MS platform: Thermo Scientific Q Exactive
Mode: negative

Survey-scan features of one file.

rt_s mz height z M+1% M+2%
188 130.061 1.3e5 - - -
188 169.017 6.8e4 - - -
188 122.025 6.0e4 - - -
188 136.052 4.1e4 - - -
189 157.997 2.2e5 - - -
189 294.931 4.5e4 - - -
189 332.860 4.5e4 - - -
189 129.050 4.3e4 - - -
189 330.862 3.7e4 - - -
189 227.087 9.8e4 - - -
189 173.957 5.8e4 - - -
189 296.929 4.1e4 - - -
190 278.001 6.6e4 - - -
190 313.931 3.9e4 - - -
190 95.010 7.7e4 - - -
190 176.984 5.6e4 - - -
190 121.014 5.5e4 - - -
191 108.996 2.9e5 - - -
191 200.889 4.8e4 - - -
192 172.958 4.2e5 - - -
192 157.998 4.0e5 - - -
192 113.022 1.4e5 - - -
192 180.926 7.1e4 - - -
192 156.965 6.0e4 - - -
192 95.980 2.5e5 - - -
192 138.876 9.6e4 - - -
192 181.009 8.5e4 - - -
192 232.979 4.7e4 - - -
192 82.041 4.5e4 - - -
192 142.996 4.3e4 - - -
193 154.948 2.7e5 - - -
194 96.977 1.8e5 - - -
196 163.040 3.7e5 - - -
196 119.947 4.2e5 - - -
196 157.053 1.7e5 - - -
196 96.985 4.4e4 - - -
197 190.087 2.1e5 - - -
197 94.951 7.4e4 - - -
197 156.999 5.8e4 - - -
197 97.041 4.4e4 - - -
197 85.974 3.9e4 - - -
198 121.944 1.4e5 - - -
198 188.035 5.9e4 - - -
198 114.936 3.9e4 - - -
199 164.043 4.0e4 - - -
199 86.025 1.1e5 - - -
199 159.000 1.0e5 - - -
199 159.128 8.7e4 - - -
199 200.047 6.4e4 - - -
199 188.018 5.6e4 - - -
200 176.072 2.8e5 1 10 -
200 157.053 1.9e5 - - -
200 361.065 8.2e4 - - -
200 169.041 6.2e4 - - -
200 72.993 5.2e4 - - -
200 128.045 4.0e4 - - -
200 134.036 3.7e4 - - -
201 160.065 1.5e5 - - -
201 159.001 8.6e4 - - -
201 94.951 6.2e4 - - -
201 195.089 4.2e4 - - -
202 156.046 1.2e5 - - -
202 95.010 6.8e4 - - -
202 87.003 4.0e4 - - -
203 159.058 2.6e5 - - -
203 156.065 1.5e5 - - -
203 218.082 9.4e4 - - -
203 293.179 9.2e4 - - -
203 215.083 7.1e4 - - -
204 132.045 1.3e5 - - -
205 188.952 5.2e4 - - -
205 267.091 3.7e4 - - -
206 131.070 2.8e5 - - -
206 248.998 1.1e5 - - -
206 309.280 4.1e4 - - -
206 297.280 3.8e4 - - -
206 283.114 4.2e4 - - -
208 257.240 9.4e4 - - -
208 145.042 5.0e4 - - -
208 136.017 4.4e4 - - -
209 311.296 9.3e4 - - -
209 447.135 6.7e4 - - -
209 158.033 3.7e4 - - -
210 143.990 1.5e5 - - -
210 234.981 1.2e5 - - -
210 144.102 8.1e4 - - -
210 255.366 5.7e4 - - -
210 159.129 4.5e4 - - -
211 164.035 3.1e5 - - -
211 169.077 9.4e4 - - -
211 95.976 3.9e4 - - -
211 225.026 3.7e4 - - -
212 279.233 3.0e5 1 23 -
212 267.233 1.8e5 - - -
212 92.051 1.4e5 - - -
212 336.899 8.1e4 1 32 -
212 442.333 6.3e4 - - -
213 414.302 7.3e4 - - -
213 120.045 6.9e4 - - -
213 314.130 6.5e4 - - -
